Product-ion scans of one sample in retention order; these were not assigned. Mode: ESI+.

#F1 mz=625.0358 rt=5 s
623.032 20
622.029 100
558.016 4
540.006 12
477.990 4

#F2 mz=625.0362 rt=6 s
623.032 19
622.029 100
558.017 4
540.007 11
477.989 4

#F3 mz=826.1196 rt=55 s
623.032 16
622.029 100
205.097 12
189.074 5
188.070 26

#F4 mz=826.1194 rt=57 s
644.014 4
623.033 15
622.029 100
205.098 14
189.072 3
188.071 25

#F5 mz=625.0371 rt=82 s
623.032 20
622.029 100
558.018 4
540.005 12
477.990 5

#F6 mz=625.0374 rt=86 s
623.032 18
622.029 100
558.017 4
540.005 11
477.989 4

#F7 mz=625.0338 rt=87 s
623.031 20
622.028 100
558.015 4
540.005 11
477.990 4

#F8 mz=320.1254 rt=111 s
274.117 5
223.085 5
189.074 10
188.070 52
172.101 13
171.099 100
170.062 9
159.093 12
158.084 4
146.059 29
144.081 11
130.064 17

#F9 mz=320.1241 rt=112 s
188.070 28
172.104 6
171.099 100
170.058 5
159.093 3
146.058 13
132.080 4
130.064 9

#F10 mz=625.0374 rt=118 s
623.032 20
622.029 100
558.016 4
540.005 11
477.990 5

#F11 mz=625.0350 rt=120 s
623.031 19
622.029 100
558.016 5
540.006 12
477.990 5
475.993 3

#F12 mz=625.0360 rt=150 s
623.032 19
622.029 100
558.017 4
540.006 12
477.990 5

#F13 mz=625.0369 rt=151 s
623.032 19
622.029 100
558.017 4
540.006 12
477.989 5

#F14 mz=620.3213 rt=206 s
558.015 34
541.009 12
540.006 100
477.989 41
475.993 22
457.982 5
455.987 18
415.973 15
413.977 15
393.971 20
351.960 7
331.954 8
291.939 4
289.943 5

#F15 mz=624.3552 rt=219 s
622.029 100
558.017 4
540.006 12
477.989 5

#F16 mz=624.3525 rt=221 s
622.029 100
558.017 4
540.006 11
477.989 4

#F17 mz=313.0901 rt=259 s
311.082 18
245.103 12
230.082 4
218.024 14
173.056 11
157.080 11
156.076 100
156.011 40
155.069 7
154.063 8
127.050 4
109.047 4
108.044 32
92.051 7

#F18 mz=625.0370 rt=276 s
623.032 19
622.029 100
558.016 5
540.006 13
477.988 5
475.994 3

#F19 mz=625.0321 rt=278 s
623.033 19
622.029 100
558.016 4
540.006 12
477.990 5

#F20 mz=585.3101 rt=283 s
558.023 11
527.238 4
509.236 3
498.242 5
457.157 4
439.156 5
369.072 4
319.117 4
203.051 4
184.073 12
157.060 12
136.006 4
135.003 100

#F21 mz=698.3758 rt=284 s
528.241 16
527.236 45
509.231 24
457.162 46
440.151 13
439.151 39
414.156 14
387.082 10
377.187 11
369.072 15
319.121 13
227.138 31
194.045 11
157.060 100

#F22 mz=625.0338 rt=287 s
623.032 19
622.029 100
558.016 4
540.005 12
477.990 5

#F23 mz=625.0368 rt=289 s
623.032 20
622.029 100
558.017 4
540.006 11
477.990 4

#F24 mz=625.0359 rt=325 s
623.032 19
622.029 100
558.017 4
540.006 12
477.989 4

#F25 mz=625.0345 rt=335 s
623.032 19
622.029 100
558.017 4
540.006 11
477.989 4

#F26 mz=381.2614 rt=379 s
381.262 100
213.036 32
173.077 5
171.063 50

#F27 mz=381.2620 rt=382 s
381.262 100
173.080 10
171.061 30

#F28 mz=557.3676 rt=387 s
557.366 100
347.169 7
303.139 9
261.128 5
259.117 10
215.090 6
184.077 8

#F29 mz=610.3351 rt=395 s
556.294 3
339.279 4
338.277 30
337.275 100
274.067 3
220.036 12
208.036 3
158.079 7
95.086 3

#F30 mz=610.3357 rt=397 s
556.305 4
339.284 5
338.277 24
337.274 100
220.037 13
176.094 4
158.083 4
95.084 4

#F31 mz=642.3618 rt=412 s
463.212 3
340.293 28
339.290 100
220.037 10
188.091 6
184.072 4

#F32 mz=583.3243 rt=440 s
580.359 6
558.019 13
429.325 4
342.311 11
341.307 41
317.065 8
310.316 5
267.269 14
185.070 5
184.074 74
155.011 100
109.100 5
98.984 21
95.086 4

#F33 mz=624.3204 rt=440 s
622.029 100
558.016 4
540.006 11
477.989 4

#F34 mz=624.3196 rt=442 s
622.029 100
558.016 4
540.006 12
477.989 4

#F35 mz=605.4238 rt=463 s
605.426 86
184.073 100
124.999 5

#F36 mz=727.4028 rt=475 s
469.378 5
468.377 31
467.374 100
465.358 8
395.311 6
341.304 10
267.270 7
184.072 23
127.075 6

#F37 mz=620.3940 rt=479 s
558.015 37
541.007 10
540.007 100
478.990 5
477.990 39
475.994 20
455.987 15
415.972 13
413.975 12
393.972 21
353.957 4
351.960 7
331.955 8
184.073 12

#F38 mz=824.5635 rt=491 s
824.567 20
650.439 3
185.077 5
184.073 100

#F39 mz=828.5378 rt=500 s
828.538 18
770.479 4
769.463 7
672.501 4
646.473 4
645.471 9
341.304 6
184.074 100
146.982 6

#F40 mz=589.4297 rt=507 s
589.430 100
587.546 30
201.113 2
135.003 2

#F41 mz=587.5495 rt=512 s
587.548 100
558.024 4
325.213 6
135.004 6

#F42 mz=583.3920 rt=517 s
583.392 100
558.021 5

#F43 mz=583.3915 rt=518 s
583.392 100
558.019 9
128.952 4

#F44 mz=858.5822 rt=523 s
858.584 22
856.569 8
855.512 4
800.513 5
799.509 20
676.532 11
675.519 11
673.493 5
185.076 7
184.073 100
135.002 4

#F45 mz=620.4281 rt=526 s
558.016 35
541.008 11
540.005 100
477.990 35
475.994 16
455.988 16
415.975 12
413.976 14
393.971 19
351.958 8
331.953 9
289.942 5
269.937 5
229.142 6

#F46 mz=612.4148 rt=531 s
612.414 100
184.073 3

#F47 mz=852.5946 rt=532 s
852.586 8
850.534 4
795.481 6
794.510 4
793.459 8
791.466 5
671.481 7
670.470 4
669.472 10
667.457 6
341.304 4
301.209 4
185.076 6
184.073 100

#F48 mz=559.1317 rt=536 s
559.521 4
559.418 7
559.132 100

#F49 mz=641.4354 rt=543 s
641.434 100
184.074 10

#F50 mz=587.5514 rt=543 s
587.547 100
586.050 8
558.014 6

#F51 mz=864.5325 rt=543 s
862.564 6
492.382 6
491.376 12
439.339 5
395.323 5
342.312 8
341.303 14
185.077 9
184.073 100

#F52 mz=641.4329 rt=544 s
641.435 100
641.356 4

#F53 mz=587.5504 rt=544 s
587.549 100
558.004 3

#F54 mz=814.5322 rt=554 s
812.548 10
811.526 3
755.475 3
754.469 6
753.469 18
752.453 4
673.503 7
630.484 6
629.477 15
628.466 3
341.305 8
185.077 5
184.073 100

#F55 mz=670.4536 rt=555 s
670.457 100
184.073 11

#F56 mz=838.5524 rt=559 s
838.563 17
836.505 16
780.487 7
748.458 8
695.491 8
689.381 11
655.500 7
654.480 7
653.469 9
226.948 7
185.074 9
184.073 100
146.979 6
125.000 6

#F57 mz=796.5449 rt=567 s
796.544 14
794.532 5
738.478 4
737.476 11
736.459 3
735.465 4
614.480 10
613.481 13
611.462 3
407.247 4
185.078 9
184.074 100
146.979 6

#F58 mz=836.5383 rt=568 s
836.545 18
834.522 8
778.462 8
777.471 19
776.588 6
775.448 7
697.495 8
655.492 8
654.482 14
653.475 24
651.457 8
185.079 6
184.074 100
146.981 8

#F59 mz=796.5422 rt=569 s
796.546 16
794.530 13
739.482 5
738.473 9
737.474 19
736.460 11
735.460 24
614.490 7
613.478 18
612.467 9
611.466 23
185.077 9
184.073 100
146.982 6

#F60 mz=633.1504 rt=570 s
633.151 100
373.100 1
357.066 3
356.076 2
329.240 4
301.059 2
300.063 1
299.066 1
287.011 1
286.006 1
225.041 2
224.064 2
223.066 2
73.047 1

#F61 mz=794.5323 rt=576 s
794.533 15
792.578 6
736.458 7
735.522 4
735.460 22
655.491 6
615.509 6
614.488 4
613.476 6
612.482 8
611.464 21
185.077 8
184.074 100
146.983 6

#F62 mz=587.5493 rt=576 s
587.550 100
558.017 9
554.378 10
135.004 5

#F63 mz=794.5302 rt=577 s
794.532 12
792.579 4
737.476 6
736.462 9
735.458 26
655.490 5
615.498 6
613.475 5
612.473 10
611.464 26
609.443 4
185.072 7
184.073 100
146.982 10

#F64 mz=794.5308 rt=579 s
794.531 14
737.481 8
736.455 13
735.459 17
657.502 4
656.500 5
655.494 5
613.481 8
612.474 9
611.463 22
341.303 7
185.073 7
184.074 100
86.098 5

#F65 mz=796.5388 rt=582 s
796.547 13
794.530 15
737.466 7
736.457 16
735.458 30
657.502 5
655.499 7
613.480 12
612.472 16
611.467 22
185.078 8
184.073 100
164.011 4
146.980 7

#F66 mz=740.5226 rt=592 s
738.509 23
458.243 4
457.232 17
403.240 20
402.238 100
384.231 4
362.276 6
361.275 15
337.275 15
305.266 4
304.262 22
282.281 29
184.073 13
120.967 7

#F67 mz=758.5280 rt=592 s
758.520 38
756.526 11
616.498 6
615.499 17
481.229 6
367.250 12
351.255 14
335.256 26
307.298 7
277.217 16
216.926 6
184.073 100
155.010 6
133.102 8

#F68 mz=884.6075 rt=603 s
884.610 100
880.741 3
813.517 3
437.211 4
283.019 4
184.074 6

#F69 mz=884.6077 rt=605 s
884.612 100
437.209 4
200.956 5
184.073 5

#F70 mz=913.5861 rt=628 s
913.583 100
781.186 8
632.330 6
226.949 5

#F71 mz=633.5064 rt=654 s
633.507 100
631.490 35
630.477 5
226.949 18
158.965 9
135.002 5

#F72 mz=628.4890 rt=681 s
562.510 10
562.455 3
561.505 44
561.452 10
560.501 100
226.951 5
158.965 6

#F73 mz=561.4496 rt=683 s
561.448 48
559.520 67
559.125 6
280.264 29
263.256 20
262.252 100
250.253 12
226.951 7
158.964 13
90.976 8

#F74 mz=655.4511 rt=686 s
589.469 9
588.469 40
587.466 100
586.513 19
226.951 8
216.923 9
158.964 4
90.979 7

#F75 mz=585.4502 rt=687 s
585.449 100
583.387 6
583.334 5
529.399 6
226.953 6
220.951 6
216.923 9
132.989 6

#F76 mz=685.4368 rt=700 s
685.436 100
226.952 1

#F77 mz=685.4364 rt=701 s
685.437 100

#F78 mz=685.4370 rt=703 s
685.436 100

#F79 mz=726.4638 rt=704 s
687.442 11
686.440 48
685.436 100

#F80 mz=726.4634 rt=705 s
687.442 10
686.439 51
685.436 100

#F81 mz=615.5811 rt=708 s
615.582 100
226.951 3

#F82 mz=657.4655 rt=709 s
591.487 10
590.487 30
589.481 100
226.955 3
216.922 7
158.962 3
90.977 5

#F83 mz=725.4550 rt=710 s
686.438 27
685.438 69
591.491 11
590.481 37
589.480 100
226.950 5
216.923 6

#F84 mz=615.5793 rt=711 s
615.580 100
612.917 1

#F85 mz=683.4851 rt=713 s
617.502 8
616.499 42
615.496 100
327.230 3
226.953 3

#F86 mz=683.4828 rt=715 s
617.507 9
616.501 35
615.496 100
226.953 3

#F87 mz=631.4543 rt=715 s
565.472 12
564.469 44
563.465 100
285.243 5
226.947 4
158.964 7
90.978 10

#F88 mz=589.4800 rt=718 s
589.481 100
587.549 49
311.259 4
310.316 7

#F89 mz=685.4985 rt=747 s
619.516 9
618.515 37
617.510 100
90.976 3

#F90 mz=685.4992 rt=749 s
619.517 10
618.514 36
617.513 100

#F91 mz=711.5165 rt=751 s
645.542 10
644.535 46
643.527 100
327.225 4

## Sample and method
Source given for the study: food metagenome
Mass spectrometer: maXis
Preparation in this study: Ethanol extraction (FoodOmics protocol); C18 reversed-phase UHPLC; Bruker maXis Impact qTOF, positive polarity, MS and MS/MS.
Method: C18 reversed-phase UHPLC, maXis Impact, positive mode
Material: beef
Extract: ethanol
Study: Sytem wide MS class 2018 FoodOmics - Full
